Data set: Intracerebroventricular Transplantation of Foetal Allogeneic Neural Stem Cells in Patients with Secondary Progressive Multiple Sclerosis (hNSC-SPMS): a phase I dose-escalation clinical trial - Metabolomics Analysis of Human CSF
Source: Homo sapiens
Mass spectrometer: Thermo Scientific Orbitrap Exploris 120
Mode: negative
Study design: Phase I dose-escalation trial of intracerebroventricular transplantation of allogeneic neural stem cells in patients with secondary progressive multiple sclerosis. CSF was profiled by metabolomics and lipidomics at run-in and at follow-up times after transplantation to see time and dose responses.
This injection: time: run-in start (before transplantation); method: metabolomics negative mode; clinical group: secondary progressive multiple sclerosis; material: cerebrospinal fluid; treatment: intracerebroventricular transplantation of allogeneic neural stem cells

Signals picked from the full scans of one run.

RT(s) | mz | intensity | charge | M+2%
37 | 282.9161 | 9.9e5 | 1 | 54
37 | 136.0332 | 7.7e5 | - | -
37 | 205.0353 | 5.1e5 | - | -
37 | 333.0594 | 4.0e5 | - | -
37 | 231.0986 | 2.5e5 | - | -
37 | 117.0194 | 2.4e5 | - | -
37 | 189.0404 | 1.7e5 | - | -
37 | 423.0739 | 1.6e5 | - | -
37 | 98.9669 | 1.6e5 | - | -
37 | 259.0224 | 1.5e5 | - | -
37 | 355.0882 | 1.3e5 | - | -
37 | 516.6581 | 1.0e5 | - | -
37 | 543.1591 | 7.5e4 | - | -
37 | 229.0120 | 7.2e4 | - | -
37 | 731.3342 | 7.0e4 | - | -
37 | 187.0250 | 6.7e4 | - | -
37 | 126.9049 | 6.6e4 | - | -
37 | 594.1446 | 6.3e4 | - | -
38 | 499.0896 | 5.0e5 | - | -
38 | 96.9698 | 4.4e5 | - | -
38 | 193.0264 | 2.5e5 | - | -
38 | 132.0303 | 1.6e5 | - | -
38 | 169.8315 | 1.5e5 | - | -
38 | 835.3435 | 1.3e5 | - | -
38 | 802.0046 | 1.0e5 | - | -
38 | 834.6774 | 1.0e5 | - | -
38 | 146.0346 | 9.6e4 | - | -
38 | 152.9959 | 8.7e4 | - | -
38 | 641.6644 | 8.3e4 | - | -
38 | 721.1465 | 7.7e4 | - | -
38 | 875.3384 | 7.7e4 | - | -
38 | 575.1062 | 7.6e4 | - | -
38 | 366.2497 | 7.2e4 | - | -
38 | 376.0898 | 6.5e4 | - | -
38 | 94.9251 | 9.0e5 | - | -
38 | 105.0193 | 5.2e5 | - | -
38 | 193.0353 | 3.6e5 | - | -
38 | 573.1083 | 3.6e5 | - | -
38 | 836.0102 | 2.8e5 | - | -
38 | 837.3402 | 2.3e5 | - | -
